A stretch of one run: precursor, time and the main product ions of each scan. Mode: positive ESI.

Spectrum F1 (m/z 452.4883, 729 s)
FAINT (up to 8%) | 151.1449 153.1246 158.9684 161.1641 193.1177 198.2235 211.0714 221.1181 230.2425 231.0951 247.0960 250.1936 254.2762 255.1161 256.2622 257.2677 258.2827 261.0311 265.1358 279.1884 282.3124 309.1794 315.1963 326.2454 341.1474 362.2222 407.2581 409.2970 413.2647 414.2566 420.7144 449.3007
MODERATE (8 to 33%) | 226.2536 228.2328 436.4871
INTENSE (over 33%) | 452.4825

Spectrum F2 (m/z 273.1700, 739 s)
MODERATE (8 to 33%) | 100.1397 177.1257 190.1205
INTENSE (over 33%) | 171.1040 172.1179 226.1572 273.1665

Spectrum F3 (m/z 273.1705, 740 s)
INTENSE (over 33%) | 75.0901 121.0029 135.0129 175.1157 177.1363 179.1424 179.8699 185.1220 197.8682 213.1327 216.1712 224.1503 271.2263

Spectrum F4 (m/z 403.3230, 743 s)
INTENSE (over 33%) | 64.0446 133.9231 145.0462 181.0805 193.0836 218.0826 219.0919 229.0961 240.1589 249.0769 259.1658 273.1710 287.1465 289.1026 306.0617 308.1614 308.2487 313.2001 315.1888 317.2026 331.2058 333.2127 333.2636 335.2066 338.2636 340.3459 341.1248 343.1385 345.2433 346.2462 347.1430 362.2482 382.8329 386.3028 401.2295 401.3028

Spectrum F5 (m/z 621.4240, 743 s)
INTENSE (over 33%) | 146.9991 158.9655 216.9222 226.9514 241.1469 254.2836 265.1333 268.1628 279.0028 282.3126 285.3214 293.1436 298.3152 319.1890 323.1785 348.9868 349.2201 352.8933 359.9751 363.1693 365.1937 391.2553 460.3191 483.2957 495.2720 520.2642 520.5812 530.4738 559.3602 606.6698 618.5837 619.3063 619.3257 619.3828 619.4021 619.5189

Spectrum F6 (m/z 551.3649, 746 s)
MODERATE (8 to 33%) | 123.0409 156.9650 178.1099 191.0658 193.1181 201.1038 245.1825 266.2843 282.2746 295.1553 309.1731 310.3606 349.1646 389.2986 393.2671 447.2987 485.2702 547.8611 548.6176 548.8646 549.4644 549.8538
INTENSE (over 33%) | 254.2858 255.2867 282.3234 284.2908 293.1319 322.2001 464.5236 485.3404 492.5512 493.5516 548.3499 549.2812 549.3585 549.4100

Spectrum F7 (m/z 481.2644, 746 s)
MODERATE (8 to 33%) | 109.1031 123.0799 125.1538 151.0694 165.0918 197.1131 197.2277 211.1702 211.2194 233.1850 250.1168 255.1199 295.1375 309.8419 344.2336 345.1190 346.1586 353.1964 371.1028 393.2632 417.3517 418.2695 422.1945 432.2567 447.2776
INTENSE (over 33%) | 123.0419 144.1015 237.1497 377.2704 478.3086 478.3622 478.4329 478.4920 479.2574 479.2699 479.3733

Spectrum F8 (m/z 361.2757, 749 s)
MODERATE (8 to 33%) | 90.9752 123.0435 134.0299 145.0304 163.0197 163.1138 192.1739 207.1038 219.0344 277.1825 288.1509 295.1664 301.1418 305.1660 313.2116 343.1629 348.0878 359.1879 359.1970 359.2225 359.2459
INTENSE (over 33%) | 97.0630 138.0388 158.9638 163.0807 179.1398 190.1595 205.0780 225.1085 234.1044 273.1743 275.2012 276.1694 293.1391 303.1216 303.1879

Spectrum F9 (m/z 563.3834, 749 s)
FAINT (up to 8%) | 197.0837 220.0990 289.2534 323.1484 360.2154 377.2177 449.4366 475.3005 543.3670 560.2774
MODERATE (8 to 33%) | 154.0591 181.0844 193.0661 211.1014 229.1127 235.1684 284.2954 285.3015 293.1370 358.1295 362.9249 409.3192 497.3526 502.8962 517.2753 519.2265 560.3292 560.4492 560.6072 561.3469 561.3672 561.4443 561.5347
INTENSE (over 33%) | 158.9633 226.9516 563.3801

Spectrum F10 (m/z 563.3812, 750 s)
FAINT (up to 8%) | 50.0368 175.1105 181.1160 257.9218 266.1533 270.2831 305.1651 350.8102 391.2213 408.1631 472.3229 499.3304 510.5290 517.3803 560.7093
MODERATE (8 to 33%) | 123.0917 158.9630 237.1122 267.0892 267.1348 284.2938 321.1613 359.1650 379.3414 380.2723 453.2747 458.3951 459.3138 507.3590 561.3196 561.3669 561.4141 561.5226 561.8599
INTENSE (over 33%) | 226.9521 563.3748

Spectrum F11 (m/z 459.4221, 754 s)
INTENSE (over 33%) | 90.9768 139.1114 152.0862 153.0514 189.0490 194.0873 215.0285 217.1115 218.1039 235.1401 243.1236 251.1236 301.1797 321.1790 323.1402 330.1834 333.2865 334.2746 337.1800 342.1781 347.1316 361.2704 372.2959 389.3098 399.3647 401.2610 401.3073 403.2402 404.2119 415.1896 441.2199 441.2533 444.3641 445.3684 457.3266 457.4128

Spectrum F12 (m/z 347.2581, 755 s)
INTENSE (over 33%) | 133.0267 162.0651 185.0855 191.0877 196.0693 198.1342 207.1404 211.0573 230.1494 231.0834 235.1340 238.1436 243.0491 247.1308 255.1547 256.2686 257.0721 259.1730 273.1767 274.1742 278.1433 279.1156 285.1677 287.1440 289.1175 291.1549 291.1884 303.2002 319.1881 329.2004 331.1859 345.1482 345.1872 345.2196 345.2443 347.2533

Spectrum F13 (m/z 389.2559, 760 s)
MODERATE (8 to 33%) | 95.0901 128.0804 175.0782 183.0597 188.9790 203.0608 203.1091 209.1180 223.8635 232.1063 237.1456 277.1375 286.1759 290.8004 293.2219 294.1429 303.2269 313.3293 328.1349 341.1887 373.2322
INTENSE (over 33%) | 144.9863 149.0223 157.1016 207.0623 277.1839 303.1264 321.1279 331.2039 332.1841 333.2065 369.7490 387.1772 387.2040 387.2318 387.2668

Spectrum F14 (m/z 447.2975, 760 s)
MODERATE (8 to 33%) | 153.0567 163.0720 205.0852 207.0652 234.1576 249.1710 273.1461 281.2045 289.1397 291.1513 300.1950 306.1800 317.1350 319.1881 322.2130 327.0685 328.1565 333.1726 347.1884 347.2653 352.7537 361.1654 377.2046 389.1974 389.2192 389.2941 391.2494 399.2957 403.3306 404.2425 444.3404 445.2531
INTENSE (over 33%) | 445.2261 445.2812 445.3340 445.3503

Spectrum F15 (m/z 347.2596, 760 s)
MODERATE (8 to 33%) | 95.0785 217.1078 259.1785 303.1472
INTENSE (over 33%) | 92.0541 121.0878 122.0600 132.0799 137.0575 161.0526 162.1127 168.1070 174.0946 175.1045 193.0815 193.1173 201.1114 210.1179 218.1060 219.0771 220.1005 241.1221 241.1561 257.1578 270.1414 273.1494 273.1760 281.1611 287.1228 289.1329 289.1634 313.1602 329.1740 331.1739 345.1729

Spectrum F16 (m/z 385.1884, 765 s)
INTENSE (over 33%) | 107.0857 123.0411 163.0754 179.0703 179.1049 181.0814 195.1010 215.0872 218.8721 222.2832 225.0753 231.0717 231.1292 231.8529 233.1214 239.8487 246.1217 247.1188 249.1001 251.1304 255.1130 259.1350 287.0872 287.1513 304.0782 314.1559 316.1840 319.1547 319.2172 320.1388 329.1721 331.1503 341.1890 383.2114 383.2458 383.2751

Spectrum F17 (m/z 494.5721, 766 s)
MODERATE (8 to 33%) | 100.0718 126.0323 132.9920 139.0406 143.0113 147.0620 150.1237 167.1178 193.0829 201.0863 211.0661 211.0973 239.1423 242.2877 251.2050 265.1469 273.1465 277.1809 282.3240 292.1735 305.2060 311.1878 363.2492 379.2047 427.2178 433.3154 445.2875 457.3482 492.3116 492.8746
INTENSE (over 33%) | 158.9632 181.0860 226.9512 254.2884 464.5334 491.3262

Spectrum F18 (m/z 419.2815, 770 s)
MODERATE (8 to 33%) | 123.0804 127.0398 162.0952 171.0594 255.1510 277.1711 305.1436 333.1584
INTENSE (over 33%) | 109.0634 111.0511 149.0965 157.0844 161.0959 162.1307 208.1036 224.0992 233.1163 235.1305 249.1814 261.1436 264.1142 289.2093 293.1461 311.2863 319.2160 329.1928 332.3346 333.1811 336.8562 400.2196 401.2963 416.2682 417.1937 417.2503 417.2985 417.3609

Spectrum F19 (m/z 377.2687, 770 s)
MODERATE (8 to 33%) | 121.9459 134.8577 173.0114 175.0363 175.1180 192.0708 195.0641 204.0863 208.1007 215.1244 222.7456 233.0780 233.1121 242.0400 243.0456 243.1293 246.0209 251.1168 256.7782 261.1854 263.1279 278.1727 289.1469 317.1675 318.1714 319.1876 333.2422 334.2203 338.0920 361.1661 361.2115 375.2832 375.2943
INTENSE (over 33%) | 301.1653 375.2041 375.2440

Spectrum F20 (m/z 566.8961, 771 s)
FAINT (up to 8%) | 101.0961 104.9320 132.9957 159.9655 223.0939 227.9551 240.2679 249.1133 254.2838 261.1734 268.1476 269.3124 282.3149 284.2979 295.1487 311.0414 321.1223 366.2077 407.2071 464.5060 465.5180 476.3459 478.5435 482.5193 497.3981 499.2686 505.3217 510.5472 547.3306 563.3770 564.4496 564.6572
MODERATE (8 to 33%) | 158.9647 564.3806 565.3672
INTENSE (over 33%) | 226.9512

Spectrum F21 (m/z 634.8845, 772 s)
FAINT (up to 8%) | 130.1565 163.1109 165.0945 191.1100 193.0740 202.1553 205.0862 213.1504 269.0577 270.3161 279.1171 282.3167 291.1938 294.9374 321.1961 327.1637 333.2832 353.0695 353.1892 354.3384 363.1747 407.3396 433.2673 468.3220 475.4297 510.5577 520.5753 550.5808 552.3335 571.4971 574.4103 600.3870 632.3776
MODERATE (8 to 33%) | 158.9646 362.9309
INTENSE (over 33%) | 226.9521

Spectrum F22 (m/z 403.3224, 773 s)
INTENSE (over 33%) | 58.0672 109.1032 113.0634 134.0389 173.0309 175.0343 176.1683 181.0010 208.1387 235.1313 247.1249 256.1511 267.1578 277.1455 277.1720 283.2689 299.1628 306.1432 314.1945 319.2206 329.1427 329.2189 331.2038 333.2760 335.2130 337.1093 342.2153 345.1930 345.2411 347.2521 349.2206 386.1246 387.2533 401.1954 401.2635 401.3000

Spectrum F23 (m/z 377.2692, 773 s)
MODERATE (8 to 33%) | 109.0616 120.0569 152.0717 170.9662 180.1451 190.7964 205.1204 207.1378 219.1015 221.1155 231.8498 233.0636 233.1152 235.1282 237.1188 240.9749 241.0398 263.0810 287.1107 291.1515 293.1279 301.1386 311.1643 317.1862 320.1814 321.1615 328.2194 347.2113 359.2030 359.2672 360.2109 360.3771 375.3571 377.2734
INTENSE (over 33%) | 193.0823 375.2380

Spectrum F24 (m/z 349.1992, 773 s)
INTENSE (over 33%) | 113.0571 121.0709 124.0365 125.0182 140.0710 147.1180 170.9610 177.0862 211.1039 213.0051 221.1066 234.0521 236.1364 237.1069 247.1625 249.1126 278.1968 280.1222 283.0546 285.1513 287.1545 289.1343 289.1751 289.2257 291.1583 291.2296 293.1688 295.1521 305.1654 312.1060 331.1574 332.2231 347.1149 347.1723 347.2008 347.2597

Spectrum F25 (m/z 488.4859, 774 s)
INTENSE (over 33%) | 109.1110 135.0402 137.0599 147.1126 149.0574 158.9657 181.0815 219.0850 219.1329 221.1530 247.1677 263.0993 283.1204 321.1994 323.2430 347.1283 347.2840 348.1747 385.3138 387.3402 399.3233 401.2989 402.2484 429.2809 429.3710 430.3415 445.2705 445.3125 452.4727 455.2985 485.3923 486.4372

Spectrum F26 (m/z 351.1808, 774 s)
MODERATE (8 to 33%) | 79.0452 95.0824 121.0616 123.0431 133.1021 171.0384 185.1337 196.0715 207.0939 213.1175 221.1205 222.1131 225.1131 229.0420 231.0494 253.1487 261.1723 270.9862 277.1774 289.2719 292.1121 292.1666 293.1231 293.1786 294.1328 295.1543 334.1217 349.2786 351.1812
INTENSE (over 33%) | 109.1048 185.1109 235.1272 291.1644 291.1910 331.1524 349.1873

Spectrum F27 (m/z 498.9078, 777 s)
MODERATE (8 to 33%) | 90.9778 137.0581 150.0658 159.9692 164.0783 165.0931 181.0947 193.0768 195.1065 229.0484 253.1005 254.2863 295.1316 298.9942 329.1828 349.2020 355.2494 372.2311 399.2777 409.2189 431.2480 433.2549 433.3502 443.1833 466.8072 467.3534 495.5714 496.3319 496.4576 496.5510 496.8296 497.2555 497.3337
INTENSE (over 33%) | 158.9643 226.9511

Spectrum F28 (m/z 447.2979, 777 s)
FAINT (up to 8%) | 138.0923 158.9602 165.0510 189.0164 205.1689 215.0725 219.1017 219.1341 226.9333 235.1893 237.1223 250.1125 291.1922 292.1916 303.1955 314.1981 322.1753 331.1719 338.7851 343.2249 359.2829 386.3319 389.2008 403.2047 403.3142 444.3237
MODERATE (8 to 33%) | 106.9498 123.0399 263.1662 293.1805 391.2515 399.2384 445.2372 445.2847 445.3606
INTENSE (over 33%) | 447.2936

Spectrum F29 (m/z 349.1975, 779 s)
FAINT (up to 8%) | 97.0608
MODERATE (8 to 33%) | 59.8952 107.0465 121.0620 136.0765 179.0990 201.8779 209.0757 213.0630 229.0849 233.0755 243.0647 252.1372 261.1796 264.1310 275.1245 275.1541 276.1223 284.8923 289.3608 290.1502 290.2147 291.1512 293.1038 293.1345 293.1754 333.2103 346.8069 347.2518 347.3148
INTENSE (over 33%) | 191.0685 237.1424 256.1668 333.1594 347.1535 347.2029

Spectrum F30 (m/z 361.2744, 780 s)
MODERATE (8 to 33%) | 109.0969 180.9902 212.9092 215.1220 229.0037 235.0976 261.1347 271.1609 273.1802 291.1649 301.1800 304.1578 307.1537 359.2118
INTENSE (over 33%) | 86.9821 90.9750 125.0136 132.9810 148.1797 158.9633 190.9778 191.1511 217.0765 226.1513 226.9466 227.0201 249.1941 259.1284 275.1345 303.1243 305.1617 306.2440 317.1400 357.6730 359.1651 359.2632

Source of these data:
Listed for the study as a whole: Acropora, Porites
Mass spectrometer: maXis
Preparation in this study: Tissue discs extracted in 70% methanol/30% water; Bruker maXis qTOF, water-acetonitrile gradient with 0.1% formic acid, 0.5 ml/min, positive mode data-dependent MS/MS.
Transect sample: B
Material: coral or algae tissue disc
Extract: 70% methanol
Method: maXis qTOF positive mode
Setting: Malden island
Title: Southern Line Islands Coral Interactions metabolome
